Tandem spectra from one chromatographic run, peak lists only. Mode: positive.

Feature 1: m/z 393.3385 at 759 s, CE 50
56.6644/14% 86.1700/17% 88.2194/15% 322.2513/100%

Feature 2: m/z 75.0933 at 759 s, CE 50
43.2672/35% 46.0650/63% 47.0683/100% 47.5303/35% 51.1694/33%

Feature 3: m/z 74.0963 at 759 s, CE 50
46.0651/11% 74.0964/100%

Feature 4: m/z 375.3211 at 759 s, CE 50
69.7249/86% 96.4511/85% 352.2504/100%

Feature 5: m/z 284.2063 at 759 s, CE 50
78.5634/80% 89.0598/94% 102.5646/90% 139.0265/96% 218.4333/100%

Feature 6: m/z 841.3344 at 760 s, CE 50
442.3897/69% 463.9661/71% 767.4369/100%

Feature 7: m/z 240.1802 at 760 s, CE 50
72.2143/89% 108.0124/100% 128.6272/80% 139.5557/94% 165.4123/88%
171.7482/83%

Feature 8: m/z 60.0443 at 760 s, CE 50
42.0339/2% 43.0178/38% 60.0443/100%

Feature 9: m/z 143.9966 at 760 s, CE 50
61.0847/23% 72.0809/100% 98.0604/31%

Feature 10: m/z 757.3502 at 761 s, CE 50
84.0805/73% 86.0964/58% 110.0714/100% 121.1206/29% 297.3696/33%
474.0619/31%

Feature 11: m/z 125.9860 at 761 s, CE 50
42.5202/28% 43.1375/32% 54.8463/28% 56.5488/26% 63.8549/30%
84.9597/64% 108.0446/100%

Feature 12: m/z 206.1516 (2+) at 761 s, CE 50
52.2834/17% 58.0652/26% 70.0653/16% 84.0806/29% 90.9760/18%
119.5524/16% 124.2593/17% 206.1518/100% 228.4254/25%

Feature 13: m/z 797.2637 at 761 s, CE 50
538.2014/100%

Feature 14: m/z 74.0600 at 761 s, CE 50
46.0651/100% 74.0603/6%

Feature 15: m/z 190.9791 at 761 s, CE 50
58.5901/100% 141.7020/99%

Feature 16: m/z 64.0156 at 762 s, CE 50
49.5545/97% 51.4484/90% 51.9186/94% 62.4406/100%

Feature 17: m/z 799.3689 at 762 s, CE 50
84.0805/65% 86.0963/33% 110.0713/100% 332.2046/24%

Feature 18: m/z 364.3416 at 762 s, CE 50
52.5172/95% 56.7752/87% 58.2034/89% 74.8289/84% 78.6128/100%
83.1227/88% 302.5899/94%

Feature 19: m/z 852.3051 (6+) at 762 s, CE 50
362.1310/86% 442.7686/77% 533.2182/77% 976.8289/100% 3101.6045/92%

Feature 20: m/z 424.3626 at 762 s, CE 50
60.6289/100% 71.1647/91% 77.0180/82% 87.7275/98% 94.5432/93%
112.6145/78%

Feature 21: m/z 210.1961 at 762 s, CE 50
55.4015/91% 77.2559/100% 92.9700/95% 111.6795/92% 179.1574/80%

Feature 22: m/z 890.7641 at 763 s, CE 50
584.1299/49% 741.9001/54% 767.4491/100% 827.7020/56% 866.4992/47%

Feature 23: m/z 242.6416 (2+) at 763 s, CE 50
60.0732/72% 75.2415/85% 132.3648/90% 234.1135/85% 283.1277/100%
472.6349/90%

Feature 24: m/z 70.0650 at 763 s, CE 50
70.0652/100%

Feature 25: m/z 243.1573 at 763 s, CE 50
84.0808/100% 189.1322/69%

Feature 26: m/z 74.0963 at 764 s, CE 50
46.0651/11% 74.0964/100%

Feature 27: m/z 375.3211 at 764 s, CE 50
56.5769/80% 152.0872/100%

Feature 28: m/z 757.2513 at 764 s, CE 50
84.0808/70% 86.0961/34% 93.0447/32% 110.0715/100% 120.0811/35%
129.1024/33% 198.7933/25% 210.0504/28% 232.8428/25% 296.1852/25%

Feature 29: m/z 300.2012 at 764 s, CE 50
89.4881/88% 125.8054/99% 154.0770/96% 254.5243/100% 290.6039/94%

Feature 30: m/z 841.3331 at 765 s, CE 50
452.5801/80% 506.1794/81% 586.1666/70% 654.3560/100% 798.8192/74%

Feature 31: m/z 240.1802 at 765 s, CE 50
101.0720/91% 102.2400/93% 147.4915/100% 217.3832/82% 222.4290/86%

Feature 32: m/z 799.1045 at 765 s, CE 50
84.0806/57% 86.0964/53% 110.0716/100% 120.0809/43% 572.7761/35%
590.9464/31%

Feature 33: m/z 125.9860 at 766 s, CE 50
67.0390/33% 84.9597/83% 108.0444/100%

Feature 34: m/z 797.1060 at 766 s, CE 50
930.0466/77% 1127.1998/75% 3126.3335/93% 4231.4727/100%

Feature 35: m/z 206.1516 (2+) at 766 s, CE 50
58.0651/36% 66.3648/22% 84.0810/24% 92.6111/18% 137.5110/17%
206.1522/100% 247.6321/19%

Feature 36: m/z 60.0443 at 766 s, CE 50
42.0338/2% 43.0178/36% 60.0443/100%

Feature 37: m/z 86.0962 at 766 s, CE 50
86.0602/37% 86.0966/100%

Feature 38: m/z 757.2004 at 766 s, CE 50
84.0808/74% 86.0964/31% 95.9677/26% 97.9685/29% 110.0717/100%
113.9574/29% 120.0809/32% 129.1012/30% 263.0782/32% 371.3989/28%
410.9480/25%

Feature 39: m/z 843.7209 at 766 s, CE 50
446.1525/85% 614.3672/100% 615.3882/78%

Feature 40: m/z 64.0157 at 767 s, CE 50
42.2050/100%

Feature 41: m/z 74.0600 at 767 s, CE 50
46.0651/100% 74.0601/6%

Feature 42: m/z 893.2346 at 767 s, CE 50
791.0773/100%

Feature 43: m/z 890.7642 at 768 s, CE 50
772.6266/100%

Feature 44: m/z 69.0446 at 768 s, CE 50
41.0380/12% 51.1290/11% 51.8445/12% 54.4066/11% 66.1259/11%
69.0447/100%

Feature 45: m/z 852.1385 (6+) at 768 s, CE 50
419.9200/100% 453.2636/76%

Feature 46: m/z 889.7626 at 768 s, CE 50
110.0716/100% 129.1025/48% 143.1416/34% 473.1082/34% 546.3749/31%

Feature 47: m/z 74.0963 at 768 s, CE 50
46.0651/11% 74.0964/100%

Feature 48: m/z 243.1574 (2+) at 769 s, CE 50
58.0650/37% 70.0650/43% 72.0804/35% 73.9401/41% 84.0446/100%
84.0809/98% 89.1061/40% 94.7611/40% 119.2318/42% 228.1708/39%
320.6230/38% 361.6332/39% 394.3824/38% 396.2235/38%

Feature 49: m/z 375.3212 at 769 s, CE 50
50.3521/94% 76.8794/94% 77.9808/89% 79.2270/96% 94.2761/100%
102.2784/95%

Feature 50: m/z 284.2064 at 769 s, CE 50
52.1128/94% 75.5795/96% 120.2393/100% 249.0650/89% 275.7461/92%

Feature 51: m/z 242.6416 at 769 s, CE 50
70.0652/100% 84.0809/87% 176.0579/66% 203.1472/70%

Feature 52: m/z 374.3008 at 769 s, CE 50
94.0984/82% 96.3924/100% 97.4182/89% 130.8961/82% 140.2472/92%

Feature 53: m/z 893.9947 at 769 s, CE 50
622.7634/100%

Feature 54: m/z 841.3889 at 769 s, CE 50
839.5040/100%

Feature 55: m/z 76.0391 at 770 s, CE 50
41.1002/95% 43.8687/100% 46.7168/99%

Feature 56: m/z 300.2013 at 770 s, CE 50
88.5915/63% 89.0598/100% 219.8849/57%

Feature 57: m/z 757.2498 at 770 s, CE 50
84.0808/88% 86.0964/52% 110.0715/100% 120.0813/64% 129.1022/41%
160.9827/31% 351.6813/28%

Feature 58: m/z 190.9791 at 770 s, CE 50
48.6488/89% 53.0808/85% 61.0116/100% 144.8067/95%

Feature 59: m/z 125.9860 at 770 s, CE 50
84.9597/31% 108.0366/23% 108.0448/100%

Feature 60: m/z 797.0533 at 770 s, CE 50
797.0151/100% 1459.6932/78% 1754.2015/77%

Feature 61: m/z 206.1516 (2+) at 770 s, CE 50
52.1584/28% 58.0651/42% 60.7581/24% 84.0810/43% 134.2672/30%
136.9531/24% 139.1906/26% 206.1521/100%

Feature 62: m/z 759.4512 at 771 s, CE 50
84.0802/57% 92.0707/48% 110.0167/46% 110.0715/100% 257.2379/50%
273.7554/51%

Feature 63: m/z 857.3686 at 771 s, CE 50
94.7624/83% 118.7834/97% 201.2541/100% 242.3752/81% 427.5266/86%
769.9271/83%

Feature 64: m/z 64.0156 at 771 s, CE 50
47.6971/100% 50.1541/77%

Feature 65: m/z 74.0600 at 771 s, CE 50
46.0650/100% 74.0603/7%

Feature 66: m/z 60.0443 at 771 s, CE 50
42.0338/3% 43.0178/34% 47.1012/1% 54.3629/1% 60.0443/100%

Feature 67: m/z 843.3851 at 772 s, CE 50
110.0712/100% 120.0808/34% 129.1031/22% 390.2968/19%

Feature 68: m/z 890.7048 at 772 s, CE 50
491.2727/50% 540.0213/50% 637.3365/54% 733.3991/56% 764.3550/64%
767.4451/100%

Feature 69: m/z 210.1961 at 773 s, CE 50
56.0610/80% 108.9468/77% 188.2138/84% 192.1028/100%

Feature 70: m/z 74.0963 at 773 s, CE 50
46.0651/11% 74.0964/100%

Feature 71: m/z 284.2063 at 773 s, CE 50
58.4268/76% 66.1388/71% 85.6179/91% 94.0805/71% 100.7707/79%
114.5444/100% 228.4291/97% 248.6444/71%

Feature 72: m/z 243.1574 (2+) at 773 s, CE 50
52.3871/49% 57.9413/48% 81.2730/51% 83.5361/46% 84.0447/66%
84.0806/56% 172.1585/54% 228.4207/100% 250.1781/49% 355.2369/57%
416.5932/54% 470.0487/47%

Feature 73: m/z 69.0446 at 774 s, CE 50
40.4246/12% 42.6414/14% 44.1590/13% 49.0884/15% 66.1956/15%
69.0446/100%

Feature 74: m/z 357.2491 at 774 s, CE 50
59.2857/76% 70.0652/90% 357.2480/100%

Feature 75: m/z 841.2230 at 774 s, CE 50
767.4468/96% 821.2678/100%

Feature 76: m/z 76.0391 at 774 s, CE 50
51.3024/65% 66.8867/54% 76.0393/100%

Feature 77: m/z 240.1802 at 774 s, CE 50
56.4280/85% 88.1597/81% 114.7460/100% 160.1889/94%

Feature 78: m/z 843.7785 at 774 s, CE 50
110.0713/100% 120.0808/24% 129.1021/35% 174.3934/14% 223.3157/13%
228.4329/25%

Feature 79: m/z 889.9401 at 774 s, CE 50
109.0768/9% 110.0711/100% 120.0810/27% 129.1022/31%

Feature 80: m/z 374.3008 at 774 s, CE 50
51.7231/76% 52.2444/81% 82.1622/84% 86.4945/100% 94.2444/84%
168.5640/94% 252.4460/96% 275.5535/81% 295.5205/84% 298.1591/83%

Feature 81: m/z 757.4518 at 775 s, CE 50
84.0808/64% 86.0965/57% 110.0716/100% 120.0812/39%

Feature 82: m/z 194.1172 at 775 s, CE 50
58.0653/28% 107.0494/27% 135.0437/100% 194.1181/53%

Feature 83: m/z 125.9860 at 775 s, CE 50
44.0418/30% 70.0707/31% 80.0493/34% 84.9601/50% 108.0448/100%

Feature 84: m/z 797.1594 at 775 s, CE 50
1262.0221/86% 1466.7620/87% 2074.1477/94% 4380.6865/100% 4654.9932/89%

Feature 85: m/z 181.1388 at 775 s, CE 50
49.9527/17% 61.0591/54% 74.0784/100% 121.0875/28% 181.1392/30%

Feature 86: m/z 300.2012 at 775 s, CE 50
57.8647/66% 143.5110/62% 150.8822/79% 164.3985/66% 228.4336/100%

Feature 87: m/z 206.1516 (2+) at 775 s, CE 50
84.0811/43% 93.0444/23% 111.9380/22% 165.0784/23% 206.1527/100%
241.1564/28%

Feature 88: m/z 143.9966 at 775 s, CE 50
72.0808/100% 84.0447/43% 98.0603/64%

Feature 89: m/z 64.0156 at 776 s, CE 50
40.5395/88% 42.8096/100% 44.0450/82% 44.0675/89%

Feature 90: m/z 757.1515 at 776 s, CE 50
401.6023/100% 420.2198/90% 649.9070/89%

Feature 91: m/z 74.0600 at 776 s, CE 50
46.0651/100% 74.0603/7%

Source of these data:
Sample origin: Homo sapiens (uninfected)
Instrument: Thermo Orbitrap Exploris 240
Treatment: vehicle (DMSO)
Health: uninfected
Material: red blood cells
Time: 8 h
Sample: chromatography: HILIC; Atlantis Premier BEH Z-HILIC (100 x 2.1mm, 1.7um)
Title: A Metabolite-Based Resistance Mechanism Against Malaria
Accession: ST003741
